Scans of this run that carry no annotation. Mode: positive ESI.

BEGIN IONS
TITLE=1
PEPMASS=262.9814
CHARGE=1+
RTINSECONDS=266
62.982 3
64.977 2
98.943 2
104.992 100
110.897 2
164.920 4
180.978 2
188.847 2
END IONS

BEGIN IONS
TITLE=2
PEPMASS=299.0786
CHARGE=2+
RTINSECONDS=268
268.997 4
283.048 9
285.027 19
301.059 100
END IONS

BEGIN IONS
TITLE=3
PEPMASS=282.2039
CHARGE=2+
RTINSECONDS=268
250.177 83
267.998 5
282.202 17
284.030 22
300.062 100
END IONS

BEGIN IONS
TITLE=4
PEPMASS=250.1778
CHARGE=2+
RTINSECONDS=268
118.963 4
140.674 3
141.891 3
164.920 4
167.464 4
182.278 3
194.117 4
248.604 4
250.177 100
270.594 3
END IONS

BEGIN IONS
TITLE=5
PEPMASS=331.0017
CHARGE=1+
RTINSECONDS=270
98.984 100
104.993 2
171.014 7
174.992 4
176.989 7
239.112 2
END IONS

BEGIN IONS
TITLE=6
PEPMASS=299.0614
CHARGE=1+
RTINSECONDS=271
73.046 7
91.057 11
155.194 6
179.933 5
227.041 7
267.016 6
268.996 20
283.048 47
285.027 100
299.062 46
END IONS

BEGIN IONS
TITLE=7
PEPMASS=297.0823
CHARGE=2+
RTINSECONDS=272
73.047 2
91.057 4
225.042 3
266.998 3
281.050 10
283.030 19
299.061 100
END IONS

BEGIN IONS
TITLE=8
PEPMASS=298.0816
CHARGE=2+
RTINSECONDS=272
91.057 3
226.043 2
267.999 3
282.051 10
284.030 19
300.062 100
END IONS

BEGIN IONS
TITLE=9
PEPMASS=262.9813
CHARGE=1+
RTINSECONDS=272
62.982 3
104.992 100
109.102 2
121.101 3
128.952 2
164.920 7
204.940 3
236.125 2
END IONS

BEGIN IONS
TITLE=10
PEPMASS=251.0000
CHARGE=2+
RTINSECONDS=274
98.984 100
174.992 3
END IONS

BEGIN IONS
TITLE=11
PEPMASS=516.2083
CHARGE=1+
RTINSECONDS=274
139.893 100
171.173 96
272.901 97
310.981 91
325.801 89
END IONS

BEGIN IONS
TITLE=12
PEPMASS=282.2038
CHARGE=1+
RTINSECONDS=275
250.177 100
268.000 3
282.203 24
END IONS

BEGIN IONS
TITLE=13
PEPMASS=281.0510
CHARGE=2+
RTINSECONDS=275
73.047 2
91.057 2
266.998 5
281.050 9
283.030 26
299.061 100
END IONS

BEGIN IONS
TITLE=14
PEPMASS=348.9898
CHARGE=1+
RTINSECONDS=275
57.070 20
272.008 27
272.801 23
272.981 61
273.192 22
348.987 100
END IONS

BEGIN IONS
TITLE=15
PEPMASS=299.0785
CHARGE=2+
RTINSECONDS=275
91.057 2
268.997 3
283.050 8
285.028 18
301.059 100
END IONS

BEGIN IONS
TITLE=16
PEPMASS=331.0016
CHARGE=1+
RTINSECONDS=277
98.984 100
100.988 3
171.014 5
174.992 3
176.989 7
END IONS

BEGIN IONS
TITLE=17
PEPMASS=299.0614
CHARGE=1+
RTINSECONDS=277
73.047 12
91.058 10
128.953 7
227.043 7
240.905 8
267.019 8
268.996 23
283.048 55
285.027 100
299.061 49
END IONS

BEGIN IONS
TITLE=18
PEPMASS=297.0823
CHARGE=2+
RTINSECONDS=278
73.047 2
91.057 3
225.043 3
266.998 4
281.050 9
283.030 20
299.061 100
END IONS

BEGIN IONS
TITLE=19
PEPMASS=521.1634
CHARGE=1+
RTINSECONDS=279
56.980 82
81.044 87
193.949 89
217.915 98
228.133 92
232.019 80
278.908 94
411.392 100
505.685 92
END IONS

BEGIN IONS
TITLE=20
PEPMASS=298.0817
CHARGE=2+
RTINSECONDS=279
91.057 3
267.999 3
282.050 11
284.030 19
300.062 100
END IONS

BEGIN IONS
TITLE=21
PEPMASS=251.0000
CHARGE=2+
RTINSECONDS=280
98.984 100
174.992 2
END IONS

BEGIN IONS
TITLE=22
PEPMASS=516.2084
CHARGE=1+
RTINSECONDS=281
56.988 75
135.868 89
144.100 87
215.849 90
260.853 88
267.833 82
432.353 100
END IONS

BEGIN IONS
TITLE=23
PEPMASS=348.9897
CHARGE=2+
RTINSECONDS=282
58.065 20
88.935 20
91.054 100
103.846 19
139.015 26
149.023 27
256.263 60
257.267 28
272.981 64
348.989 70
END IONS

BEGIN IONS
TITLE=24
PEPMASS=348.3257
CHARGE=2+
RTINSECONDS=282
58.065 10
86.636 3
91.054 33
112.804 3
121.400 3
136.739 3
193.231 3
215.618 4
256.263 25
348.325 100
END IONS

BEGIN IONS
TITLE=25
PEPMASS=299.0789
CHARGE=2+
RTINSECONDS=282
91.057 2
268.996 4
283.049 7
285.027 19
301.059 100
END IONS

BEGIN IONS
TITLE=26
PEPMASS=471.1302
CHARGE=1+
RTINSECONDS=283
52.816 7
59.887 6
60.490 7
63.847 8
71.812 8
101.716 9
144.214 9
191.708 9
471.128 100
END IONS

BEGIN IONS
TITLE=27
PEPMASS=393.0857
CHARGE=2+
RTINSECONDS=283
293.185 3
302.186 3
337.023 3
376.259 100
END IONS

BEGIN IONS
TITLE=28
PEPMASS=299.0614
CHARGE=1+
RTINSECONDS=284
73.047 7
75.044 6
91.057 9
164.920 5
225.041 6
227.040 8
268.996 13
283.048 53
285.027 100
299.062 51
END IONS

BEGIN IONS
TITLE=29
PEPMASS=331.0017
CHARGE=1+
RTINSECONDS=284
98.984 100
100.988 3
171.014 5
174.992 4
176.989 8
239.113 2
END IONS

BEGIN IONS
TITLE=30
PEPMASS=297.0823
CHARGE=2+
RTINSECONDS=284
73.047 2
91.057 3
225.042 3
266.998 4
281.050 9
283.030 20
299.061 100
END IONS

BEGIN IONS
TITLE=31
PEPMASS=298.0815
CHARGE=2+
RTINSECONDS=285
267.999 3
282.050 10
284.031 19
300.062 100
END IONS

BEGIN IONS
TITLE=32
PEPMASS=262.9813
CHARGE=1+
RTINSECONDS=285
62.982 4
72.093 2
74.085 2
104.992 100
123.117 2
142.939 4
164.920 9
END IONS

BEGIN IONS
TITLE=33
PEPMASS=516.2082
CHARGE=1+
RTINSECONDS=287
56.414 23
78.044 22
118.290 22
131.709 25
272.922 31
348.635 25
380.649 27
401.212 100
END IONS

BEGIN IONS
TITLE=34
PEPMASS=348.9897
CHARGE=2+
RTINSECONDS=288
63.480 19
67.354 20
76.797 19
103.097 22
139.015 45
198.009 21
215.426 21
238.887 25
272.982 69
348.988 100
END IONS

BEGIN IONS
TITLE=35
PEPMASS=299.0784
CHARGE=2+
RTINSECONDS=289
91.057 3
145.101 2
268.995 3
283.048 10
285.028 16
301.059 100
END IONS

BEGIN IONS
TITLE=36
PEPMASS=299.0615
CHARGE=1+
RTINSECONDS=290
73.047 11
82.944 5
91.057 8
145.100 13
227.040 11
267.017 6
268.996 19
283.048 51
285.027 100
299.061 39
END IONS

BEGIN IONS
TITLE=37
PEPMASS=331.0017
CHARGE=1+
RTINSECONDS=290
98.984 100
100.988 3
171.014 4
174.992 3
176.989 7
239.112 2
END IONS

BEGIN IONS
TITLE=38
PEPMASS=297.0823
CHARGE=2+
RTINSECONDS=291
73.047 2
91.057 4
225.042 3
266.998 4
281.050 9
283.030 22
299.061 100
END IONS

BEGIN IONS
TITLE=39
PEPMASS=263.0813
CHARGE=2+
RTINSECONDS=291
62.982 2
95.085 1
104.992 37
109.101 1
142.938 2
164.920 4
204.912 1
219.090 4
235.086 3
263.081 100
END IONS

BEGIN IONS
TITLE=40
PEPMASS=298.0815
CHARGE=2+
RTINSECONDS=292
73.047 2
91.057 3
267.998 3
282.050 8
284.030 20
300.061 100
END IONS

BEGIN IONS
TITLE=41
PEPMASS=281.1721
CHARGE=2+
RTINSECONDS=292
91.057 3
265.019 2
266.998 5
281.172 2
283.030 24
299.061 100
END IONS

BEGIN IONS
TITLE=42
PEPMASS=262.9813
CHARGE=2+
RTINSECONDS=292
62.982 3
104.992 100
120.456 3
132.044 3
142.938 3
164.920 8
204.914 2
204.937 3
219.091 18
235.086 17
END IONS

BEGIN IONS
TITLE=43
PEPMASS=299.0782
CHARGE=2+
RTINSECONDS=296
283.048 10
285.028 21
301.059 100
END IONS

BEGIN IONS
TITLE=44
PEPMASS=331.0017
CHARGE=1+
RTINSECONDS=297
98.984 100
100.988 2
171.014 5
174.992 4
176.989 8
END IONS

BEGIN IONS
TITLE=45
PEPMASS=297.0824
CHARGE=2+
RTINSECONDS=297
91.057 3
225.042 2
266.998 3
281.050 10
283.030 19
299.061 100
END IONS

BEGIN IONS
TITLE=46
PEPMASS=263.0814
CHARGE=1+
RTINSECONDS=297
62.982 2
88.995 2
104.992 65
109.101 2
142.938 3
164.920 8
194.920 2
219.090 2
235.084 3
263.081 100
END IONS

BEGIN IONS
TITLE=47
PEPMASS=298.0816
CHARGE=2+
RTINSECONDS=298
268.000 3
282.051 8
283.030 2
284.030 16
300.062 100
END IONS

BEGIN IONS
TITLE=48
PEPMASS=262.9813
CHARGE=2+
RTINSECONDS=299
62.982 3
69.939 3
83.056 2
100.406 2
104.992 100
142.872 2
142.938 6
164.920 10
219.092 4
235.084 3
END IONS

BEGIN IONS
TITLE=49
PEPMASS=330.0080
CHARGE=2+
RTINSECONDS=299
98.984 100
174.992 5
175.996 3
END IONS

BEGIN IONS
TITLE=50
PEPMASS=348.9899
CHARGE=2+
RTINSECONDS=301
55.634 17
85.101 17
133.635 15
139.015 34
144.217 16
149.023 28
220.955 16
222.649 19
272.981 72
348.988 100
END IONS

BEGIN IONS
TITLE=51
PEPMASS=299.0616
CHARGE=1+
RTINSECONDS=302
73.046 8
91.058 8
156.998 7
172.993 9
227.040 7
267.015 9
268.997 15
283.048 51
285.027 100
299.063 26
END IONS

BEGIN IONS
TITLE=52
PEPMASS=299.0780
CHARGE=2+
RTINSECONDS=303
73.047 3
91.057 3
172.993 2
267.017 3
268.996 5
283.049 11
285.027 21
301.059 100
END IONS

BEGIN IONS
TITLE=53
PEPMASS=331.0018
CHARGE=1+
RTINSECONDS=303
98.984 100
100.988 2
153.003 2
171.014 11
174.992 4
176.989 8
239.112 5
END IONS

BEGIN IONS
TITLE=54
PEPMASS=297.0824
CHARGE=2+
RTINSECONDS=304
73.047 3
91.057 3
225.042 3
266.998 4
281.050 10
283.030 21
299.061 100
END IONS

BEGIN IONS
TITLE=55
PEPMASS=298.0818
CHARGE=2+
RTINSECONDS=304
91.057 2
267.998 4
282.051 9
284.030 19
300.061 100
END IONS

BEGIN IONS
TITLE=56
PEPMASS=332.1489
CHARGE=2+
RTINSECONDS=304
71.509 3
98.984 15
105.033 11
149.059 100
154.003 4
171.014 9
172.013 7
203.062 4
203.262 3
308.215 5
END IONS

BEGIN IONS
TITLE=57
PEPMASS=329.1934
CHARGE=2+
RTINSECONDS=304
98.984 100
174.992 8
176.989 4
END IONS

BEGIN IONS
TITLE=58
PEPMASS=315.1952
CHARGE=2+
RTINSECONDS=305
105.033 19
149.059 100
187.112 14
315.194 8
END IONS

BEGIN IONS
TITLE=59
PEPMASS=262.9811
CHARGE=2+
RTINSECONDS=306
62.982 4
104.992 100
107.085 2
111.594 2
125.130 2
142.939 4
156.399 2
164.920 10
222.134 2
248.902 2
END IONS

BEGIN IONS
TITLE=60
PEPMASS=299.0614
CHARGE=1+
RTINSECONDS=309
73.047 12
91.057 7
128.953 8
172.994 11
267.019 9
268.996 19
272.053 6
283.049 44
285.027 100
299.063 30
END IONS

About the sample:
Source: Homo sapiens
Acquired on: Thermo Q Exactive Orbitrap
Material: lung cancer cells
Genotype: wild type
Strain: A549
Method: reversed phase C18, positive mode
Time: 24 hours
Treatment: 13C3 serine tracer
Study: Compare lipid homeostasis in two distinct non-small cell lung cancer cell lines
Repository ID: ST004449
